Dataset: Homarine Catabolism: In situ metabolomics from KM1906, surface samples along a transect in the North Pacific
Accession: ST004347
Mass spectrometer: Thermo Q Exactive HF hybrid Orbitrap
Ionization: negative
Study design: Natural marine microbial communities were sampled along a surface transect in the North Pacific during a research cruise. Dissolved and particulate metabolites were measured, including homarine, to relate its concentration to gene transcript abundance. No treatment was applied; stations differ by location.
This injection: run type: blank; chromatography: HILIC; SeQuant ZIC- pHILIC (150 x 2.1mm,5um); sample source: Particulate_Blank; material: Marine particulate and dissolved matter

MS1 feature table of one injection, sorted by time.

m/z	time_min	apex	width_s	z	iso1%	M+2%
93.017	9.38	7.0e4	26	-	-	-
127.075	9.38	6.8e4	26	-	-	-
94.931	9.38	6.5e4	8	-	-	-
179.034	9.38	4.6e4	38	-	-	-
94.996	9.38	4.1e4	49	-	-	-
188.101	9.38	4.1e4	16	-	-	-
293.891	9.40	5.8e4	10	-	-	-
122.035	9.41	7.0e4	6	-	-	-
227.202	9.41	6.5e4	27	-	-	-
137.035	9.41	6.1e4	19	-	-	-
111.019	9.41	4.5e4	13	-	-	-
114.935	9.43	1.0e5	11	-	-	-
72.992	9.43	5.7e4	7	-	-	-
170.996	9.44	7.9e4	38	-	-	-
61.036	9.46	5.7e4	31	-	-	-
94.931	9.47	6.7e4	9	-	-	-
95.028	9.47	5.6e4	19	-	-	-
135.035	9.49	4.5e4	41	-	-	-
300.979	9.50	1.1e5	6	-	-	-
560.875	9.50	7.4e4	27	-	-	-
206.163	9.50	7.2e4	85	-	-	-
114.935	9.50	6.4e4	8	-	-	-
115.003	9.50	5.3e4	29	-	-	-
149.962	9.50	5.1e4	6	-	-	-
339.904	9.52	1.0e5	60	-	-	-
471.943	9.52	9.4e4	21	-	-	-
168.049	9.52	5.7e4	46	-	-	-
103.039	9.52	4.0e4	9	-	-	-
91.021	9.53	2.3e5	60	-	-	-
313.931	9.53	1.1e5	51	-	-	-
96.056	9.53	4.6e4	7	-	-	-
228.070	9.55	6.6e4	92	-	-	-
133.040	9.55	6.0e4	6	-	-	-
129.055	9.55	5.5e4	34	-	-	-
154.086	9.55	5.3e4	54	-	-	-
93.044	9.56	8.7e4	14	-	-	-
112.998	9.56	5.6e4	5	-	-	-
102.988	9.56	5.4e4	11	-	-	-
188.954	9.56	4.9e4	21	-	-	-
227.057	9.56	4.0e4	15	-	-	-
